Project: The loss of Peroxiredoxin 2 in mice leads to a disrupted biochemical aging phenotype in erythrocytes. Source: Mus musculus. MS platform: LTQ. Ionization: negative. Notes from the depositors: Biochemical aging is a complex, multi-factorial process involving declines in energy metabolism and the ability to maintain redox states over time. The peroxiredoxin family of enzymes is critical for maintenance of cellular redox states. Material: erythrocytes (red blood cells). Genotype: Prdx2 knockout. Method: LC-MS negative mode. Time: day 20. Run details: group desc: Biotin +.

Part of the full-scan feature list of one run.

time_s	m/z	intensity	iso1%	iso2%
289	471.7	2.0e3	-	-
289	703.3	1.7e3	-	-
289	485.7	1.5e3	-	-
289	682.3	1.5e3	-	-
289	511.4	1.5e3	-	-
289	819.4	1.4e3	-	-
290	441.6	4.0e3	-	-
290	268.2	2.4e3	-	-
290	546.8	2.0e3	-	-
290	240.2	2.0e3	-	-
290	445.3	2.0e3	-	-
290	374.9	1.9e3	-	-
290	429.6	1.7e3	-	-
290	333.7	4.7e3	-	-
290	300.3	4.6e3	-	-
290	484.6	2.9e3	-	-
290	501.9	2.5e3	-	-
290	489.4	2.4e3	-	-
290	512.9	2.3e3	-	-
290	612.9	2.1e3	-	-
290	439.3	1.8e3	-	-
290	463.6	1.7e3	-	-
290	321.5	1.7e3	-	-
290	626.5	1.5e3	-	-
290	393.8	1.5e3	-	-
290	606.8	1.4e3	-	-
290	382.8	1.4e3	-	-
290	477.8	1.3e3	-	-
291	299.2	1.3e4	-	-
291	298.4	4.0e3	-	-
291	210.1	3.6e3	-	-
291	456.4	2.2e3	-	-
291	335.6	1.4e3	-	-
291	266.4	5.9e3	-	-
291	156.2	2.9e3	-	-
291	332.5	2.8e3	-	-
291	350.9	2.6e3	-	-
291	272.3	2.5e3	-	-
291	609.5	2.1e3	-	-
291	687.0	1.9e3	56	-
291	860.2	1.4e3	-	-
291	466.0	1.4e3	-	-
291	487.2	1.3e3	-	-
292	178.3	4.9e3	-	-
292	328.8	4.8e3	-	-
292	264.4	4.2e3	-	-
292	400.3	3.2e3	-	-
292	234.1	2.6e3	-	-
292	500.7	2.4e3	-	-
292	551.2	2.1e3	-	-
292	409.5	1.9e3	-	-
292	432.5	1.4e3	-	-
292	345.5	1.3e4	-	-
292	344.5	1.0e4	-	-
292	238.1	9.9e3	-	-
292	343.5	7.7e3	-	-
292	342.5	6.0e3	-	-
292	341.3	3.8e3	-	-
292	324.4	3.2e3	-	-
292	336.4	2.6e3	-	-
292	339.5	2.4e3	-	-
292	413.0	2.3e3	-	-
292	362.2	2.2e3	-	-
292	586.6	2.1e3	53	-
292	507.0	2.0e3	-	-
292	524.8	1.9e3	-	-
292	407.8	1.8e3	-	-
292	388.7	1.8e3	-	-
292	450.2	1.8e3	-	-
292	548.5	1.6e3	-	-
292	459.3	1.5e3	-	-
292	576.6	1.4e3	-	-
292	559.0	1.3e3	-	-
292	222.1	2.7e3	-	-
292	337.4	2.4e3	-	-
292	276.1	2.4e3	-	-
292	259.0	2.4e3	-	-
292	396.9	2.2e3	-	-
292	507.9	2.1e3	-	-
292	470.6	2.1e3	-	-
292	394.5	1.9e3	-	-
292	589.8	1.8e3	-	-
292	468.0	1.6e3	-	-
292	621.8	1.6e3	-	-
292	435.1	1.5e3	-	-
292	536.6	1.5e3	-	-
292	375.4	1.4e3	-	-
292	461.0	1.4e3	-	-
292	644.8	1.3e3	-	-
293	268.5	3.7e3	-	-
293	546.3	2.3e3	-	-
293	523.8	2.1e3	-	-
293	457.3	2.0e3	-	-
293	475.9	2.0e3	-	-
293	876.8	2.0e3	-	-
293	568.3	1.9e3	-	-
293	415.0	1.8e3	-	-
293	615.7	1.7e3	-	-
293	516.2	6.2e3	34	-
293	326.6	5.0e3	-	-
293	273.0	3.5e3	-	-
293	371.0	2.9e3	-	-
293	414.0	2.2e3	-	-
293	447.7	2.1e3	-	-
293	386.6	2.0e3	-	-
293	705.2	1.9e3	-	-
293	410.1	1.7e3	-	-
293	787.9	1.7e3	-	-
293	530.8	1.6e3	-	-
293	645.3	1.6e3	-	-
293	354.4	1.5e3	-	-
294	206.2	3.4e3	-	-
294	286.3	2.7e3	-	-
294	373.5	2.6e3	-	-
294	667.7	2.0e3	-	-
294	434.1	1.7e3	-	-
294	391.4	1.6e3	-	-
294	329.2	4.0e3	-	-
294	685.3	2.1e3	-	-
294	574.1	2.1e3	-	-
294	371.4	1.6e3	-	-
295	325.2	4.7e3	-	-
295	445.9	2.5e3	-	-
295	564.5	2.0e3	-	-
295	495.3	1.9e3	-	-
295	418.5	6.4e3	-	-
295	219.2	5.8e3	-	-
295	280.4	5.7e3	-	-
295	454.6	3.9e3	-	-
295	427.2	3.7e3	47	-
295	578.4	3.3e3	-	-
295	824.6	3.1e3	-	-
295	686.2	2.9e3	-	-
295	260.5	2.9e3	-	-
295	449.4	2.8e3	-	-
295	816.1	2.6e3	-	-
295	459.8	2.6e3	-	-
295	500.5	2.6e3	-	-
295	520.4	2.3e3	-	-
295	462.7	2.2e3	-	-
295	432.9	2.2e3	-	-
295	872.6	1.9e3	-	-
295	488.5	1.7e3	-	-
295	574.7	1.7e3	-	-
296	362.7	9.8e3	-	-
296	524.3	8.4e3	27	-
296	250.3	7.3e3	-	-
296	130.1	7.2e3	-	-
296	300.4	6.6e3	-	-
296	305.1	6.2e3	-	-
296	338.5	5.5e3	-	-
296	417.9	5.5e3	-	-
296	358.1	4.7e3	-	-
296	452.9	4.7e3	-	-
296	340.4	4.7e3	-	-
296	326.1	4.3e3	-	-
296	535.0	3.8e3	-	-
296	643.7	3.8e3	-	-
296	556.1	3.8e3	33	-
296	385.5	3.7e3	-	-
296	661.7	3.7e3	-	-
296	352.3	3.5e3	-	-
296	567.2	3.1e3	-	-
296	437.1	3.1e3	-	-
296	290.2	3.0e3	-	-
296	445.0	2.9e3	-	-
296	476.5	2.9e3	-	-
296	720.7	2.9e3	-	-
296	599.6	2.8e3	-	-
296	274.1	2.7e3	-	-
296	369.4	2.6e3	-	-
296	543.6	2.4e3	-	-
296	355.2	2.3e3	-	-
296	473.1	2.2e3	-	-
296	560.8	2.0e3	58	-
296	750.4	2.0e3	-	-
296	497.7	2.0e3	-	-
296	597.1	1.7e3	-	-
296	804.5	1.6e3	-	-
296	565.4	1.5e3	-	-
296	934.3	1.4e3	-	-
296	251.7	1.4e4	-	-
296	187.3	1.3e4	-	-
296	250.9	1.3e4	-	-
296	210.3	7.3e3	-	-
296	343.0	6.6e3	-	-
296	261.2	6.0e3	-	-
296	303.1	5.7e3	-	-
296	356.5	5.7e3	-	-
296	873.6	5.3e3	-	-
296	374.3	4.7e3	-	-
296	247.0	3.7e3	-	-
296	478.3	3.5e3	-	-
296	307.1	3.1e3	-	-
296	503.0	2.8e3	-	-
296	504.5	2.8e3	50	-
296	516.0	2.7e3	-	-
296	810.5	2.6e3	-	-
296	443.7	2.1e3	-	-
296	304.1	2.0e3	-	-
296	359.4	2.0e3	-	-
296	491.0	1.7e3	-	-
296	499.2	1.7e3	-	-
296	537.1	1.7e3	-	-
296	795.1	1.6e3	-	-
296	882.1	1.6e3	-	-
296	422.3	1.5e3	-	-
296	286.6	4.9e3	-	-
296	624.0	4.3e3	-	-
296	347.2	3.6e3	-	-
296	606.2	3.3e3	-	-
296	378.5	3.2e3	-	-
296	485.1	3.2e3	-	-
296	420.5	3.0e3	-	-
296	498.2	2.7e3	-	-
296	387.5	2.5e3	-	-
296	288.3	2.2e3	-	-
296	511.7	2.1e3	-	-
296	820.0	2.1e3	-	-
296	493.2	1.9e3	-	-
296	673.5	1.7e3	-	-
296	421.4	1.7e3	-	-
296	402.4	1.7e3	-	-
296	628.3	1.6e3	-	-
296	916.8	1.4e3	-	-
297	376.3	1.1e4	37	-
297	266.3	1.0e4	-	-
297	265.3	3.7e3	-	-
297	486.0	2.7e3	-	-
297	396.5	2.6e3	-	-
297	264.1	2.5e3	-	-
297	398.2	2.3e3	-	-
297	662.4	1.8e3	-	-
297	918.7	1.7e3	-	-
297	531.4	1.5e3	-	-
297	144.2	6.4e3	-	-
297	386.6	3.2e3	-	-
297	513.3	2.7e3	-	-
297	439.9	2.2e3	-	-
297	859.0	1.8e3	-	-
297	611.3	1.6e3	-	-
298	345.1	4.2e3	-	-
298	323.2	3.4e3	-	-
298	484.6	2.7e3	-	-
298	401.1	2.4e3	-	-
298	555.5	2.3e3	-	-
298	594.5	2.1e3	-	-
298	471.6	2.0e3	-	-
298	349.2	1.9e3	-	-
298	354.2	1.9e3	-	-
298	469.8	1.3e3	-	-
298	311.2	1.2e4	-	-
298	360.1	8.0e3	-	-
298	361.2	4.0e3	-	-
298	310.4	3.3e3	-	-
298	308.5	2.7e3	-	-
298	586.5	2.5e3	-	-
298	382.5	2.1e3	-	-
298	312.2	5.6e3	-	-
298	228.3	5.6e3	-	-
298	350.6	3.5e3	-	-
298	394.5	2.7e3	-	-
298	373.5	2.6e3	-	-
298	666.2	2.4e3	-	-
298	358.6	2.0e3	-	-
298	608.3	1.5e3	-	-
298	458.6	1.4e3	-	-
298	416.1	1.4e3	-	-
299	574.6	2.2e3	-	-
299	694.2	2.0e3	-	-
299	501.5	1.6e3	-	-
299	462.3	1.4e3	-	-
299	456.4	4.0e3	-	-
299	322.6	2.6e3	-	-
299	429.5	2.4e3	-	-
299	290.2	1.8e3	-	-
299	436.4	1.8e3	-	-
299	627.4	1.6e3	-	-
299	809.8	1.5e3	-	-
299	564.5	1.3e3	-	-
300	399.2	4.4e3	-	-
300	425.7	1.7e3	-	-
300	447.1	1.4e3	-	-
300	389.6	2.2e3	-	-
300	351.6	1.5e3	-	-
300	453.5	1.5e3	-	-
300	494.5	1.5e3	-	-
301	449.2	7.2e3	32	19
301	659.1	4.0e3	42	-
301	448.2	2.5e3	-	-
301	354.6	2.4e3	-	-
301	368.7	2.4e3	-	-
301	393.1	2.3e3	-	-
301	511.1	2.0e3	-	-
301	885.3	1.7e3	-	-
301	409.7	1.5e3	-	-
301	387.6	2.1e3	-	-
301	484.3	2.1e3	-	-
301	336.9	2.0e3	-	-
301	718.9	1.4e3	-	-
301	504.1	9.5e3	49	15
301	338.6	6.2e3	-	-
301	266.4	5.8e3	-	-
301	832.6	4.8e3	-	-
301	206.2	4.3e3	-	-
301	459.2	1.9e3	-	-
301	831.6	1.8e3	-	-
301	609.5	1.7e3	-	-
301	352.7	1.7e3	-	-
301	337.7	1.7e3	-	-
301	520.2	1.6e3	-	-
301	532.4	1.4e3	-	-
301	670.5	1.3e3	-	-
302	248.3	3.6e3	-	-
302	287.0	3.2e3	-	-
302	417.4	2.6e3	-	-
302	405.7	1.6e3	-	-
302	698.2	1.4e3	-	-
302	706.4	1.4e3	-	-
302	325.2	7.5e3	-	-
302	758.3	4.3e3	-	-
302	497.1	2.1e3	-	-
302	873.4	1.8e3	-	-
302	871.9	1.7e3	-	-
302	444.7	1.7e3	-	-
302	915.7	1.7e3	-	-
302	493.0	1.7e3	-	-
302	807.9	1.7e3	-	-
302	349.7	1.6e3	-	-
303	228.3	6.1e3	-	-
303	490.4	2.5e3	-	-
303	441.4	2.2e3	-	-
303	260.1	2.1e3	-	-
303	468.3	2.0e3	-	-
303	623.6	1.9e3	-	-
303	896.2	1.8e3	-	-
303	874.3	1.8e3	-	-
303	782.6	1.4e3	-	-
303	526.4	1.4e3	-	-
303	571.4	1.4e3	-	-
303	671.1	1.3e3	-	-
303	371.2	4.5e3	-	-
303	847.1	4.4e3	-	-
303	348.4	2.3e3	-	-
303	649.2	1.9e3	-	-
303	479.5	1.6e3	-	-
303	470.3	1.6e3	-	-
303	576.4	1.5e3	-	-
304	407.4	1.6e4	33	-
304	212.2	8.7e3	-	-
304	344.1	6.2e3	-	-
304	539.2	1.9e3	-	-
304	844.0	1.8e3	-	-
304	690.3	1.6e3	-	-
304	478.5	1.4e3	-	-
304	447.3	1.5e4	33	-
304	298.4	7.1e3	-	-
304	252.2	3.8e3	-	-
304	497.5	3.2e3	-	-
304	370.6	3.0e3	-	-
304	829.7	1.6e3	-	-
304	361.3	1.6e3	-	-
304	341.8	6.5e3	-	-
304	428.7	5.5e3	-	-
304	510.3	4.4e3	-	-
304	221.2	3.8e3	-	-
304	342.7	3.0e3	-	-
304	420.3	3.0e3	-	-
304	397.1	2.8e3	-	-
304	544.3	2.8e3	-	-
304	511.1	2.4e3	-	-
304	393.6	2.1e3	-	-
304	684.2	1.9e3	-	-
304	452.8	1.9e3	-	-
304	430.1	1.8e3	-	-
304	862.0	1.8e3	-	-
304	491.9	1.7e3	-	-
304	806.9	1.4e3	-	-
305	312.4	5.5e3	-	-
305	363.2	4.5e3	-	-
305	634.2	2.9e3	-	-
305	414.9	2.6e3	-	-
305	288.2	2.4e3	-	-
305	472.4	1.8e3	-	-
305	463.3	1.8e3	-	-
305	410.9	1.8e3	-	-
305	756.2	1.5e3	-	-
305	608.5	1.5e3	-	-
305	525.3	1.3e3	-	-
305	299.2	1.3e4	-	-
305	309.2	3.8e3	-	-
305	431.4	2.6e3	-	-
305	276.0	2.4e3	-	-
305	454.1	1.9e3	-	-
305	385.6	1.9e3	-	-
305	502.2	1.8e3	-	-
305	322.5	1.7e3	-	-
305	810.4	1.7e3	-	-
305	805.2	1.5e3	-	-
305	444.0	1.4e3	-	-
